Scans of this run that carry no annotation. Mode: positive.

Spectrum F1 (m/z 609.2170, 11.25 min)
523.970 = 34
535.401 = 16
549.219 = 18
551.290 = 15
573.326 = 24
573.939 = 14
586.943 = 19
590.312 = 20
591.470 = 100
592.411 = 19

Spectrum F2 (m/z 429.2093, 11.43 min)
165.003 = 4
317.108 = 100
318.082 = 5
318.925 = 8
341.026 = 59
344.161 = 3
359.022 = 9
371.100 = 37
411.386 = 9
429.205 = 79

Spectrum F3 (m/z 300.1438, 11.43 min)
130.998 = 12
170.089 = 17
211.006 = 12
226.177 = 13
240.031 = 33
240.932 = 18
258.185 = 16
264.186 = 29
282.158 = 100
283.122 = 100

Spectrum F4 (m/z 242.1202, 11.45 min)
150.068 = 22
167.906 = 14
181.104 = 15
182.140 = 100
183.075 = 22
196.066 = 52
200.111 = 34
223.088 = 22
224.153 = 73
225.119 = 43

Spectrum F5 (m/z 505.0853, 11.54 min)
133.086 = 3
147.066 = 9
149.045 = 24
281.052 = 2
385.177 = 5
400.984 = 100
415.040 = 2
417.033 = 2
418.995 = 28
489.054 = 2

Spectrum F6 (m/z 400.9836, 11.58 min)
163.061 = 1
297.046 = 4
311.295 = 1
343.131 = 2
382.321 = 1
383.331 = 2
384.952 = 1
385.955 = 1
400.984 = 100

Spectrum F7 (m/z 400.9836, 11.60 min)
210.866 = 12
296.951 = 19
299.146 = 15
300.075 = 11
311.313 = 13
341.182 = 10
343.050 = 19
365.319 = 16
382.214 = 26
383.240 = 100

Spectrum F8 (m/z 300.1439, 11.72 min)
115.894 = 14
135.125 = 15
164.902 = 44
168.083 = 18
225.250 = 12
240.096 = 12
258.309 = 21
264.242 = 26
282.150 = 62
283.229 = 100

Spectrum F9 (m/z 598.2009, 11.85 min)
149.045 = 44
163.060 = 44
237.079 = 100
281.051 = 98
299.062 = 63
311.098 = 23
327.093 = 49
341.018 = 29
359.029 = 17
415.037 = 82

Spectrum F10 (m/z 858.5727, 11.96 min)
228.112 = 32
291.111 = 30
761.353 = 33
773.092 = 100
774.038 = 50
795.550 = 54
798.702 = 36
840.006 = 50
840.610 = 69
841.559 = 46

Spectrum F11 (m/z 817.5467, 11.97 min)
219.089 = 10
574.665 = 3
576.150 = 100
631.347 = 11
632.205 = 95
688.191 = 17
800.531 = 5

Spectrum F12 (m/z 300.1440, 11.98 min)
98.023 = 14
139.168 = 14
199.112 = 18
214.972 = 20
237.050 = 10
255.212 = 15
257.914 = 22
266.153 = 12
282.104 = 88
283.248 = 100

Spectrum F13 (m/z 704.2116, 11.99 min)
373.163 = 23
431.173 = 29
445.365 = 28
447.067 = 52
619.373 = 100
641.427 = 21
645.504 = 21
669.119 = 60
685.716 = 25
686.629 = 43

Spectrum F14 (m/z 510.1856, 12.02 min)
163.060 = 2
237.079 = 100
238.080 = 35
239.076 = 79
311.098 = 2
313.095 = 4

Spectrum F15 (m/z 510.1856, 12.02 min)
237.053 = 17
238.089 = 8
239.062 = 16
313.098 = 2
460.326 = 10
461.103 = 100

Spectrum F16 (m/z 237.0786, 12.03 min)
104.090 = 46
105.094 = 9
177.093 = 14
179.108 = 32
195.146 = 11
201.054 = 12
207.181 = 10
218.141 = 18
219.051 = 100
219.802 = 13

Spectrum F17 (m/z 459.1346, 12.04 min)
149.045 = 4
163.061 = 20
181.071 = 3
221.084 = 11
237.079 = 100
239.095 = 3
281.051 = 6
285.010 = 4
299.062 = 4
355.070 = 11

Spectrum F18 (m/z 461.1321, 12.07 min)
163.002 = 5
237.043 = 100
238.033 = 44
239.014 = 98
356.980 = 3

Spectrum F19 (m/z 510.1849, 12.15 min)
237.079 = 100
238.080 = 34
239.076 = 79
313.095 = 3

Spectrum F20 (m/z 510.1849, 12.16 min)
237.095 = 15
238.126 = 6
239.153 = 13
461.085 = 100

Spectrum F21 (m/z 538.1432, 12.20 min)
104.107 = 100
184.073 = 14

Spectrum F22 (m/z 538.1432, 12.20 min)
460.827 = 3
461.449 = 4
477.479 = 4
478.375 = 5
479.444 = 4
480.476 = 4
505.098 = 4
519.460 = 15
520.918 = 100
521.559 = 4

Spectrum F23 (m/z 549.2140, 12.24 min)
419.262 = 12
460.963 = 30
475.219 = 13
489.346 = 13
513.435 = 17
530.459 = 39
531.382 = 83
532.168 = 13
540.737 = 100
541.373 = 46

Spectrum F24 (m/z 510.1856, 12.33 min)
237.079 = 100
238.080 = 36
239.076 = 78
313.095 = 3

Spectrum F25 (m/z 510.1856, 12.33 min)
237.024 = 16
238.016 = 6
239.019 = 17
460.160 = 5
461.089 = 100
493.407 = 3

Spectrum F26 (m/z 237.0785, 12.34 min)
103.989 = 24
109.099 = 6
137.011 = 13
178.978 = 8
181.164 = 7
193.164 = 7
195.086 = 14
201.215 = 29
208.805 = 7
219.123 = 100

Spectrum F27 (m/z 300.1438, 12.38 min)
114.048 = 30
168.080 = 34
212.108 = 40
218.191 = 30
240.213 = 41
244.183 = 67
254.252 = 38
258.208 = 32
264.174 = 31
283.284 = 100

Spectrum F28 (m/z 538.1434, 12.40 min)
452.993 = 25
453.857 = 21
475.188 = 15
477.278 = 86
478.302 = 21
480.200 = 15
505.007 = 30
519.422 = 55
520.489 = 100
521.321 = 98

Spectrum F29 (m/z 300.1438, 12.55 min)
156.123 = 7
168.049 = 21
226.224 = 9
240.127 = 18
241.245 = 11
258.020 = 19
265.178 = 13
282.081 = 39
283.148 = 100
300.145 = 83

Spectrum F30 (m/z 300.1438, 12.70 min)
168.141 = 16
193.070 = 13
226.084 = 23
240.093 = 19
254.180 = 9
256.076 = 9
257.936 = 18
270.000 = 14
282.322 = 70
283.298 = 100

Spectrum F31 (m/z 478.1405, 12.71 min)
349.205 = 5
391.210 = 6
405.155 = 5
417.395 = 5
418.213 = 8
428.977 = 21
442.368 = 6
459.336 = 18
460.781 = 100
461.459 = 5

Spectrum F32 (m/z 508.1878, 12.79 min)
237.054 = 34
283.135 = 3
311.087 = 8
371.211 = 2
458.094 = 3
459.055 = 100
489.394 = 7
490.394 = 14
491.271 = 2

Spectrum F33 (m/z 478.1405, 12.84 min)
297.130 = 4
347.190 = 5
349.112 = 7
405.255 = 8
420.099 = 3
429.009 = 15
446.079 = 4
459.262 = 14
460.392 = 40
461.019 = 100

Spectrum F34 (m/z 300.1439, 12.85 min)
128.110 = 17
193.033 = 12
214.799 = 19
224.033 = 13
226.150 = 14
227.166 = 12
258.288 = 36
282.102 = 88
283.143 = 100
283.962 = 12

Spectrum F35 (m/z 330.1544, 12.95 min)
186.047 = 27
207.058 = 100
245.073 = 13
255.158 = 10
256.119 = 10
268.216 = 27
269.213 = 28
271.971 = 12
312.196 = 28
313.085 = 34

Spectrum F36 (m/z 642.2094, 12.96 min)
223.064 = 14
237.079 = 39
281.050 = 13
285.008 = 8
299.061 = 8
341.018 = 11
355.070 = 100
359.028 = 8
371.100 = 13
429.090 = 11

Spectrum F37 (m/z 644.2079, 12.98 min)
355.041 = 16
356.070 = 14
357.034 = 28
371.060 = 15
372.052 = 12
373.079 = 41
447.148 = 27
594.491 = 28
595.106 = 100
609.064 = 18

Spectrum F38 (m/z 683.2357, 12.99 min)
553.304 = 28
598.211 = 67
600.953 = 29
623.333 = 80
624.733 = 37
625.403 = 76
645.453 = 30
647.428 = 28
665.597 = 100
666.405 = 33

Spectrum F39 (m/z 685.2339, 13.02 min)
271.218 = 23
499.160 = 25
584.172 = 23
591.235 = 26
600.178 = 39
625.495 = 30
627.561 = 43
666.388 = 24
667.529 = 100
668.582 = 56

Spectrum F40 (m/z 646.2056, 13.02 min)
357.076 = 20
358.097 = 8
373.044 = 26
374.069 = 13
375.022 = 24
447.042 = 9
448.127 = 8
449.152 = 15
596.964 = 100
611.098 = 15

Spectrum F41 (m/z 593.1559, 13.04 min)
162.975 = 11
354.956 = 100
370.952 = 30
488.985 = 6
532.382 = 4
533.260 = 8
574.411 = 9
575.381 = 18
576.767 = 10
585.011 = 18

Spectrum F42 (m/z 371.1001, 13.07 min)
149.045 = 6
266.999 = 54
268.979 = 4
281.051 = 9
285.010 = 100
299.061 = 6
339.037 = 4
355.070 = 87

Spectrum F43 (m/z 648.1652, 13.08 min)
358.121 = 16
359.131 = 23
374.985 = 23
451.068 = 19
565.751 = 14
583.058 = 14
598.044 = 14
598.984 = 100
629.613 = 14
631.536 = 24

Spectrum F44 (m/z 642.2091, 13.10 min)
221.086 = 7
223.063 = 19
237.079 = 52
281.049 = 26
285.011 = 22
299.060 = 11
341.019 = 18
355.070 = 100
359.027 = 10
371.105 = 9

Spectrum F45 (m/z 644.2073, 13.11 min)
223.096 = 19
355.096 = 15
357.211 = 23
371.079 = 10
372.080 = 11
373.082 = 35
447.208 = 22
594.511 = 26
595.118 = 100
609.236 = 19

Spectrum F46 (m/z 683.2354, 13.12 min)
305.352 = 27
371.193 = 39
378.725 = 25
597.848 = 62
609.204 = 27
620.212 = 27
623.387 = 84
625.643 = 69
627.364 = 100
665.501 = 93

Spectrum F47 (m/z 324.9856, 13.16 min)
309.963 = 1
324.986 = 100

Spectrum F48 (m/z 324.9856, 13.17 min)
123.042 = 11
253.302 = 11
265.218 = 26
267.143 = 11
279.134 = 13
282.313 = 21
289.198 = 14
306.223 = 33
307.279 = 100
308.307 = 11

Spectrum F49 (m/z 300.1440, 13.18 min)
98.110 = 24
197.062 = 9
209.141 = 7
240.032 = 30
242.194 = 14
245.289 = 8
254.266 = 27
282.267 = 59
283.207 = 100
284.083 = 8

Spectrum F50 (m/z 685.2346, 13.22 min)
430.028 = 16
570.456 = 12
579.235 = 12
593.479 = 11
598.326 = 12
626.786 = 17
627.540 = 15
649.528 = 20
667.500 = 88
668.443 = 100

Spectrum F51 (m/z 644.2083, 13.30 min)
355.140 = 14
357.058 = 19
371.047 = 14
372.061 = 12
373.005 = 23
447.060 = 21
595.001 = 100
609.144 = 14
626.537 = 32
627.468 = 26

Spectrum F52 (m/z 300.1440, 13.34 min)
168.101 = 19
175.025 = 13
227.013 = 20
232.013 = 16
240.063 = 15
241.172 = 17
255.189 = 40
272.297 = 31
282.223 = 61
283.212 = 100

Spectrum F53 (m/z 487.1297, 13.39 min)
104.992 = 7
152.132 = 6
209.079 = 11
326.965 = 34
344.976 = 38
371.161 = 23
375.207 = 100
384.788 = 12
415.036 = 26
431.270 = 45

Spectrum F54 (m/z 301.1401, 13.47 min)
197.130 = 4
218.931 = 5
240.281 = 85
243.966 = 3
245.199 = 4
259.187 = 3
265.208 = 7
265.962 = 4
283.188 = 10
301.136 = 100

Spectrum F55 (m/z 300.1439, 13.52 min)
113.134 = 11
194.182 = 15
240.018 = 27
241.016 = 19
242.137 = 21
245.038 = 8
258.026 = 38
265.094 = 13
282.169 = 57
283.111 = 100

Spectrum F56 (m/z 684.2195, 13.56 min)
429.155 = 15
560.918 = 35
562.981 = 11
569.349 = 18
578.996 = 100
598.892 = 11
634.949 = 50
665.506 = 14
666.375 = 14
667.442 = 28

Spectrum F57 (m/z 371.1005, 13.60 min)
149.045 = 7
266.999 = 57
268.978 = 4
281.051 = 10
285.010 = 100
299.062 = 7
339.038 = 3
355.070 = 90

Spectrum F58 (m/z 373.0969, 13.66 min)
149.045 = 5
266.999 = 11
267.998 = 8
268.996 = 45
283.048 = 8
285.010 = 20
286.009 = 14
287.007 = 89
301.059 = 6
357.067 = 100

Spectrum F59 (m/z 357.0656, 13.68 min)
91.057 = 1
266.999 = 9
268.000 = 7
268.996 = 27
270.976 = 1
285.009 = 14
286.010 = 14
287.006 = 51
341.037 = 3
357.067 = 100

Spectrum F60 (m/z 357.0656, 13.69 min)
266.978 = 16
267.980 = 12
269.059 = 100
285.173 = 6
286.028 = 8
286.977 = 37
297.153 = 6
339.188 = 16
340.874 = 23
348.928 = 6

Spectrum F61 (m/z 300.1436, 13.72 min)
114.037 = 7
160.113 = 8
198.797 = 12
208.034 = 9
232.115 = 12
236.089 = 8
255.923 = 9
258.226 = 14
282.214 = 65
283.193 = 100

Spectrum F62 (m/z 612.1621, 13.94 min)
207.032 = 5
223.064 = 55
225.043 = 14
266.999 = 4
281.051 = 72
285.009 = 9
297.082 = 9
299.061 = 46
355.070 = 100
371.100 = 3

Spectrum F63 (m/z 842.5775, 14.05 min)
501.531 = 64
567.837 = 55
696.518 = 44
722.529 = 47
781.512 = 45
782.889 = 59
784.770 = 43
810.747 = 58
824.070 = 95
825.469 = 100

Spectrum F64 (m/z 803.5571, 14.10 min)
203.100 = 7
204.173 = 5
219.142 = 100
220.144 = 83
221.133 = 20
560.621 = 2
729.541 = 3
730.388 = 11
785.477 = 11
786.435 = 35

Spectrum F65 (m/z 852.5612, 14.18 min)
686.661 = 44
757.176 = 76
765.578 = 59
767.328 = 100
768.196 = 72
789.169 = 66
793.544 = 51
794.593 = 70
820.932 = 46
834.516 = 47

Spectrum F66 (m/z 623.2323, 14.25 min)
337.297 = 10
489.216 = 6
511.319 = 23
535.064 = 10
563.482 = 8
567.296 = 100
591.049 = 7
592.811 = 8
604.568 = 10
605.721 = 9

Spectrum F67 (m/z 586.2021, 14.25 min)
237.079 = 65
238.080 = 41
239.076 = 100
240.077 = 20
241.072 = 16
312.099 = 2
313.095 = 9
314.095 = 3
315.092 = 2

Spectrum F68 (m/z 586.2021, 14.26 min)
237.051 = 9
238.063 = 7
239.077 = 17
240.078 = 4
241.047 = 4
373.099 = 3
375.090 = 3
535.220 = 3
536.281 = 11
537.105 = 100

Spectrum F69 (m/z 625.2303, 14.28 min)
251.754 = 56
396.308 = 75
514.215 = 54
537.238 = 47
538.154 = 60
540.266 = 62
564.816 = 100
569.484 = 70
583.331 = 46
607.035 = 58

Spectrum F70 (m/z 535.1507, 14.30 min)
163.060 = 15
221.084 = 10
225.043 = 14
237.079 = 100
238.080 = 31
239.076 = 61
311.098 = 33
312.099 = 14
313.095 = 39
343.016 = 8

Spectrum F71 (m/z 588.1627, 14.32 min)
237.022 = 5
238.052 = 5
239.012 = 16
240.091 = 8
240.980 = 12
315.066 = 2
374.964 = 3
537.342 = 6
538.956 = 100
539.558 = 3

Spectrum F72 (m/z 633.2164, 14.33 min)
307.001 = 36
337.294 = 38
401.081 = 50
411.088 = 74
474.936 = 81
547.676 = 37
563.064 = 60
571.573 = 39
573.430 = 78
615.567 = 100

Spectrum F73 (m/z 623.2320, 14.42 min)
157.062 = 18
197.080 = 26
199.255 = 25
211.177 = 21
235.187 = 33
293.221 = 25
313.278 = 100
567.270 = 94
604.632 = 21
614.762 = 26

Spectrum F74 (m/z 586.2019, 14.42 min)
237.079 = 67
238.079 = 36
239.076 = 100
240.077 = 21
241.072 = 13
312.096 = 2
313.095 = 7
314.095 = 3
315.094 = 2

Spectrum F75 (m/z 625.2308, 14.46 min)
313.317 = 100
314.306 = 63
563.326 = 94
564.274 = 51
567.033 = 54
569.311 = 38
590.163 = 59
607.409 = 98
608.304 = 61
616.086 = 42

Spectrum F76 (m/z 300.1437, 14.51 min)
130.130 = 43
166.099 = 19
205.047 = 30
237.107 = 22
240.127 = 19
241.023 = 23
243.086 = 18
263.103 = 16
265.116 = 20
283.136 = 100

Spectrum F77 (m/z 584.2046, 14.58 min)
237.050 = 18
238.064 = 9
239.062 = 15
313.163 = 4
371.073 = 3
373.074 = 4
533.148 = 2
535.045 = 100

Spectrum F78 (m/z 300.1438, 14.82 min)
99.126 = 7
140.121 = 8
169.198 = 12
190.219 = 7
205.226 = 10
212.180 = 8
240.167 = 9
241.038 = 13
254.247 = 18
283.250 = 100

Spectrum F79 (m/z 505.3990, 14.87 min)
283.052 = 15
351.237 = 15
417.256 = 16
431.166 = 16
445.248 = 33
447.128 = 16
487.256 = 87
488.298 = 38
496.700 = 100
497.370 = 79

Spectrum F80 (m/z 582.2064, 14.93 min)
237.010 = 33
311.004 = 35
370.988 = 5
385.106 = 3
533.008 = 100

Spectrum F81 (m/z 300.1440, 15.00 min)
93.051 = 11
216.031 = 8
242.130 = 10
265.265 = 17
268.131 = 11
272.114 = 8
280.860 = 10
282.335 = 56
283.245 = 100
284.166 = 10

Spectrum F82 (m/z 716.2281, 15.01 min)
223.064 = 13
237.079 = 65
266.999 = 14
281.051 = 27
285.010 = 21
299.061 = 16
341.018 = 46
355.070 = 100
359.029 = 31
429.089 = 16

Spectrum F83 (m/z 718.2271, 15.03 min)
370.991 = 16
373.012 = 15
429.005 = 39
430.040 = 34
430.993 = 100
445.015 = 22
447.035 = 40
668.353 = 22
669.079 = 88
683.118 = 58

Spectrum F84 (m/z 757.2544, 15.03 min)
449.182 = 30
471.423 = 26
636.899 = 27
641.485 = 24
697.653 = 64
698.485 = 63
699.523 = 31
711.827 = 51
714.858 = 43
739.521 = 100

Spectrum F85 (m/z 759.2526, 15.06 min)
184.036 = 82
383.257 = 58
425.450 = 43
531.533 = 100
581.023 = 54
622.978 = 49
644.893 = 64
695.597 = 45
699.592 = 44
709.934 = 61

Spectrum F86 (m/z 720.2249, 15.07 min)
356.931 = 20
373.013 = 21
430.971 = 45
431.944 = 26
432.992 = 38
447.046 = 22
448.166 = 16
449.008 = 21
670.954 = 100
685.106 = 57

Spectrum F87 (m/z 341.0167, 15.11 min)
111.080 = 3
139.079 = 3
209.174 = 8
211.116 = 3
267.140 = 7
305.272 = 4
323.013 = 17
324.956 = 100
326.026 = 31
327.032 = 10

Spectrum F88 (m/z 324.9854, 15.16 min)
153.100 = 14
193.065 = 17
237.230 = 23
265.116 = 15
267.176 = 14
279.186 = 15
289.136 = 22
293.119 = 24
306.211 = 29
307.249 = 100

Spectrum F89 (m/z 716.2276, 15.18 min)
223.064 = 16
237.079 = 64
266.999 = 15
281.051 = 25
285.010 = 22
299.061 = 16
341.017 = 50
355.069 = 100
359.028 = 33
429.088 = 16

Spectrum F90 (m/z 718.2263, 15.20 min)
355.061 = 24
357.041 = 17
373.080 = 19
429.109 = 46
429.978 = 31
430.974 = 77
445.019 = 18
447.054 = 39
668.949 = 100
682.970 = 59

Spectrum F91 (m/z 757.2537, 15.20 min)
397.222 = 55
411.296 = 79
457.192 = 46
480.250 = 77
571.640 = 45
592.810 = 49
607.265 = 71
671.965 = 47
697.400 = 100
739.400 = 60

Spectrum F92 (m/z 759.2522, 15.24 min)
183.992 = 61
280.993 = 44
429.072 = 30
504.171 = 63
519.732 = 40
629.297 = 59
635.625 = 39
699.606 = 38
727.151 = 35
741.522 = 100

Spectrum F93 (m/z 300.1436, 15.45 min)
186.132 = 15
187.901 = 15
189.068 = 14
208.024 = 12
231.039 = 11
239.238 = 24
240.291 = 22
243.263 = 15
282.182 = 57
283.164 = 100

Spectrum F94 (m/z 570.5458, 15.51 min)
121.004 = 5
135.007 = 8
137.062 = 5
225.098 = 43
254.200 = 22
271.256 = 7
272.228 = 100
328.237 = 14
496.517 = 14
553.379 = 9

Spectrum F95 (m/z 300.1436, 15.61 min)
123.059 = 8
125.021 = 7
137.062 = 10
212.929 = 8
226.097 = 11
244.980 = 14
258.138 = 10
272.240 = 14
282.206 = 53
283.091 = 100

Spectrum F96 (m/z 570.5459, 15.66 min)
135.143 = 7
225.145 = 49
271.323 = 7
272.298 = 100
328.325 = 16
496.561 = 13
513.420 = 13
514.241 = 71
515.283 = 7
553.455 = 17

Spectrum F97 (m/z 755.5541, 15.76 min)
95.085 = 3
125.000 = 3
184.073 = 100
185.077 = 14
225.221 = 4
272.296 = 5
299.258 = 3
346.333 = 3
359.328 = 3
570.547 = 73

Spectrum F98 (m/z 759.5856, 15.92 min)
184.023 = 43
282.085 = 32
504.090 = 44
618.706 = 38
699.529 = 91
700.475 = 62
701.452 = 73
729.717 = 32
741.526 = 100
742.501 = 39

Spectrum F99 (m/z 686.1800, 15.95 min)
223.064 = 57
225.043 = 23
266.999 = 12
281.051 = 57
285.010 = 19
299.062 = 39
341.018 = 15
355.070 = 100
359.028 = 9
429.089 = 17

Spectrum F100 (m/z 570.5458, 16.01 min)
123.013 = 7
135.055 = 8
149.049 = 7
207.125 = 5
225.175 = 42
254.257 = 24
271.232 = 7
272.265 = 100
328.289 = 13
496.441 = 17

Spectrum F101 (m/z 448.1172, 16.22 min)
147.066 = 10
149.045 = 27
150.043 = 8
151.041 = 14
342.019 = 22
343.016 = 50
344.015 = 100
360.029 = 18
361.026 = 29
362.026 = 69

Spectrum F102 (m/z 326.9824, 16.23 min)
310.962 = 1
311.959 = 1
326.984 = 100

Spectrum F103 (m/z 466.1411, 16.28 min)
149.045 = 17
151.041 = 25
342.007 = 14
343.014 = 47
344.017 = 28
345.013 = 100
361.026 = 23
362.027 = 23
363.024 = 69
433.081 = 32

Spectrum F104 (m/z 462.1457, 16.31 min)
141.137 = 5
149.045 = 20
150.043 = 6
324.962 = 6
341.019 = 26
342.018 = 100
343.994 = 8
359.028 = 22
360.029 = 64
430.088 = 29

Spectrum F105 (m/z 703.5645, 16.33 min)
183.992 = 100
184.992 = 29
185.986 = 11
684.440 = 5
685.471 = 13

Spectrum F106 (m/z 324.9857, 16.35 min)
179.003 = 49
211.135 = 45
241.091 = 48
254.184 = 77
279.231 = 56
283.227 = 49
289.316 = 44
291.092 = 72
306.249 = 100
307.194 = 98

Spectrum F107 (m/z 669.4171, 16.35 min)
417.121 = 5
447.202 = 7
544.542 = 29
545.510 = 17
556.737 = 7
557.350 = 6
593.470 = 6
610.552 = 8
611.332 = 100
651.533 = 24

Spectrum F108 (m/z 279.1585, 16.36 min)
149.023 = 100
279.155 = 2

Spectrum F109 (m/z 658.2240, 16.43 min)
163.060 = 6
237.079 = 100
238.080 = 31
239.076 = 44
311.098 = 5
312.099 = 3
313.095 = 4

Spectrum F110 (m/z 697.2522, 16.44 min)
262.276 = 4
516.416 = 23
517.539 = 37
534.040 = 5
535.474 = 11
564.455 = 5
599.528 = 8
620.306 = 4
638.319 = 100
679.587 = 10

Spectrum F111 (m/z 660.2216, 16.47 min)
163.060 = 8
165.057 = 5
237.079 = 91
238.080 = 50
239.076 = 100
240.077 = 23
241.072 = 13
311.098 = 3
312.099 = 3
313.096 = 8

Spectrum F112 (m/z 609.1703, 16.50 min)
162.937 = 100
236.975 = 91
238.036 = 42
238.975 = 48
311.009 = 56
312.044 = 35
313.011 = 73
385.075 = 46
386.041 = 31
387.012 = 76

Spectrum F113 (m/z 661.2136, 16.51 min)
236.982 = 2
238.042 = 2
239.072 = 7
239.999 = 2
241.070 = 3
611.183 = 4
612.281 = 13
613.052 = 100

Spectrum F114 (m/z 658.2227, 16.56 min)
163.060 = 7
237.079 = 100
238.080 = 30
239.076 = 41
311.098 = 5
312.100 = 2
313.095 = 5

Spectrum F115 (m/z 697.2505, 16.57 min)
227.161 = 11
309.239 = 7
516.453 = 33
517.576 = 11
534.659 = 13
535.528 = 21
598.489 = 9
621.067 = 5
638.416 = 100
680.455 = 25

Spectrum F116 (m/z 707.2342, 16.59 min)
184.102 = 37
184.902 = 15
647.472 = 15
648.522 = 100
650.584 = 15
651.433 = 45
661.535 = 26
688.551 = 18
689.603 = 42
690.614 = 14

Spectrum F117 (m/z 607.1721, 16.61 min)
132.957 = 6
148.979 = 5
162.996 = 80
180.994 = 5
207.006 = 4
237.047 = 100
281.015 = 5
311.093 = 82
385.074 = 73
429.119 = 5

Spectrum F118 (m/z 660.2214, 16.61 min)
163.060 = 9
165.057 = 5
237.079 = 90
238.080 = 54
239.076 = 100
240.077 = 22
241.072 = 11
311.098 = 4
313.095 = 7
314.094 = 3

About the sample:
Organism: Homo sapiens
MS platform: LTQ Velos ETD
This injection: method: LC-MS/MS lipidomics positive mode; clinical group: undiagnosed disease network participant (proband or relative); material: blood plasma
Title: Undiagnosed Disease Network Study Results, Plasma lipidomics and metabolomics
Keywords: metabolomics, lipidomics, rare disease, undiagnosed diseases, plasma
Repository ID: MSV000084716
